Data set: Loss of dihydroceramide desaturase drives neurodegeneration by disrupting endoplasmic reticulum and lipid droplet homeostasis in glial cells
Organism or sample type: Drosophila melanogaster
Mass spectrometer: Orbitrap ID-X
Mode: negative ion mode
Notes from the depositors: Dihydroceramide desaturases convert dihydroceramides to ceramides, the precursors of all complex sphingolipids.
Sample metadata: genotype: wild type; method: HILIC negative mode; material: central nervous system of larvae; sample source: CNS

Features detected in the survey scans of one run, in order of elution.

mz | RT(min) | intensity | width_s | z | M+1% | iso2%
133.041 | 8.89 | 4.1e3 | 19 | - | - | -
162.982 | 8.89 | 2.6e3 | 8 | - | - | -
143.108 | 8.89 | 2.2e3 | 31 | - | - | -
173.047 | 8.89 | 2.0e3 | 38 | - | - | -
146.025 | 8.89 | 1.9e3 | 15 | - | - | -
162.067 | 8.89 | 1.8e3 | 13 | - | - | -
127.040 | 8.89 | 1.7e3 | 98 | - | - | -
82.041 | 8.92 | 2.4e3 | 34 | - | - | -
316.897 | 8.92 | 2.2e3 | 34 | - | - | -
132.020 | 8.95 | 6.4e3 | 31 | - | - | -
110.025 | 8.95 | 3.6e3 | 25 | - | - | -
111.056 | 8.95 | 3.3e3 | 15 | - | - | -
168.990 | 8.95 | 2.7e3 | 12 | - | - | -
123.056 | 8.95 | 2.5e3 | 32 | - | - | -
269.212 | 8.95 | 2.5e3 | 90 | - | - | -
108.045 | 8.95 | 2.1e3 | 31 | - | - | -
122.025 | 8.95 | 2.0e3 | 13 | - | - | -
160.015 | 8.95 | 2.0e3 | 29 | - | - | -
143.071 | 8.95 | 1.9e3 | 19 | - | - | -
184.052 | 8.95 | 1.8e3 | 38 | - | - | -
83.025 | 8.98 | 2.5e4 | 10 | - | - | -
98.025 | 8.98 | 2.3e4 | 15 | - | - | -
129.019 | 8.98 | 4.3e3 | 17 | - | - | -
135.945 | 8.98 | 3.6e3 | 21 | - | - | -
146.036 | 8.98 | 2.7e3 | 86 | - | - | -
105.046 | 8.98 | 2.6e3 | 19 | - | - | -
113.024 | 8.98 | 2.0e3 | 29 | - | - | -
118.030 | 8.98 | 1.7e3 | 34 | - | - | -
157.052 | 9.01 | 1.1e4 | 13 | - | - | -
255.229 | 9.01 | 9.8e3 | 58 | - | - | -
130.051 | 9.01 | 4.4e3 | 23 | - | - | -
129.056 | 9.01 | 3.7e3 | 36 | - | - | -
162.982 | 9.01 | 3.3e3 | 23 | - | - | -
139.051 | 9.01 | 3.0e3 | 25 | - | - | -
100.040 | 9.01 | 2.8e3 | 33 | - | - | -
111.009 | 9.01 | 2.7e3 | 33 | - | - | -
98.967 | 9.01 | 2.7e3 | 21 | - | - | -
154.942 | 9.01 | 2.3e3 | 90 | - | - | -
536.936 | 9.01 | 2.3e3 | 10 | - | - | -
85.004 | 9.01 | 2.0e3 | 29 | - | - | -
184.986 | 9.05 | 7.0e3 | 15 | - | - | -
168.991 | 9.05 | 4.8e3 | 8 | - | - | -
514.955 | 9.05 | 4.5e3 | 11 | - | - | -
116.934 | 9.05 | 3.6e3 | 27 | - | - | -
360.971 | 9.05 | 3.5e3 | 11 | - | - | -
124.040 | 9.05 | 3.3e3 | 36 | - | - | -
94.030 | 9.05 | 2.6e3 | 33 | - | - | -
199.170 | 9.05 | 2.0e3 | 35 | - | - | -
218.921 | 9.05 | 2.0e3 | 25 | - | - | -
127.897 | 9.05 | 1.9e3 | 23 | - | - | -
89.024 | 9.08 | 2.0e4 | 8 | - | - | -
157.123 | 9.08 | 5.4e3 | 33 | - | - | -
75.009 | 9.08 | 4.9e3 | 303 | - | - | -
133.041 | 9.08 | 3.7e3 | 13 | - | - | -
200.953 | 9.08 | 3.3e3 | 50 | - | - | -
526.885 | 9.08 | 3.2e3 | 15 | - | - | -
112.040 | 9.08 | 3.1e3 | 23 | - | - | -
175.960 | 9.08 | 2.6e3 | 17 | - | - | -
151.051 | 9.08 | 2.2e3 | 17 | - | - | -
162.067 | 9.08 | 2.2e3 | 15 | - | - | -
156.041 | 9.08 | 2.1e3 | 23 | - | - | -
122.036 | 9.08 | 2.1e3 | 15 | - | - | -
470.880 | 9.08 | 1.8e3 | 23 | - | - | -
103.015 | 9.11 | 2.8e3 | 17 | - | - | -
170.997 | 9.11 | 2.7e3 | 25 | - | - | -
158.082 | 9.11 | 2.0e3 | 46 | - | - | -
110.036 | 9.11 | 1.7e3 | 10 | - | - | -
91.030 | 9.14 | 2.2e4 | 15 | - | - | -
108.020 | 9.14 | 3.3e3 | 31 | - | - | -
112.004 | 9.14 | 3.1e3 | 29 | - | - | -
123.020 | 9.14 | 2.0e3 | 23 | - | - | -
138.935 | 9.14 | 2.0e3 | 17 | - | - | -
470.881 | 9.14 | 1.9e3 | 79 | - | - | -
171.031 | 9.14 | 1.9e3 | 36 | - | - | -
88.039 | 9.17 | 9.2e3 | 11 | - | - | -
96.009 | 9.17 | 5.6e3 | 94 | - | - | -
74.993 | 9.17 | 2.6e3 | 29 | - | - | -
86.025 | 9.17 | 2.5e3 | 13 | - | - | -
78.959 | 9.21 | 8.1e3 | 8 | - | - | -
85.029 | 9.21 | 3.4e3 | 31 | - | - | -
103.999 | 9.24 | 4.1e3 | 8 | - | - | -
117.929 | 9.24 | 3.9e3 | 15 | - | - | -
132.056 | 9.24 | 2.4e3 | 10 | - | - | -
91.029 | 9.27 | 4.7e3 | 12 | - | - | -
120.057 | 9.27 | 3.3e3 | 27 | - | - | -
129.019 | 9.27 | 3.0e3 | 19 | - | - | -
99.926 | 9.30 | 1.1e4 | 8 | - | - | -
116.927 | 9.30 | 5.8e3 | 29 | - | - | -
133.041 | 9.30 | 3.9e3 | 15 | - | - | -
115.040 | 9.30 | 2.6e3 | 8 | - | - | -
138.031 | 9.33 | 4.6e3 | 17 | - | - | -
123.056 | 9.33 | 2.8e3 | 38 | - | - | -
155.046 | 9.33 | 2.6e3 | 25 | - | - | -
157.087 | 9.33 | 2.0e3 | 25 | - | - | -
89.024 | 9.37 | 1.7e4 | 23 | - | - | -
94.979 | 9.37 | 3.6e3 | 21 | - | - | -
129.056 | 9.37 | 3.0e3 | 21 | - | - | -
157.949 | 9.37 | 2.5e3 | 12 | - | - | -
103.015 | 9.37 | 2.3e3 | 15 | - | - | -
112.937 | 9.37 | 2.1e3 | 15 | - | - | -
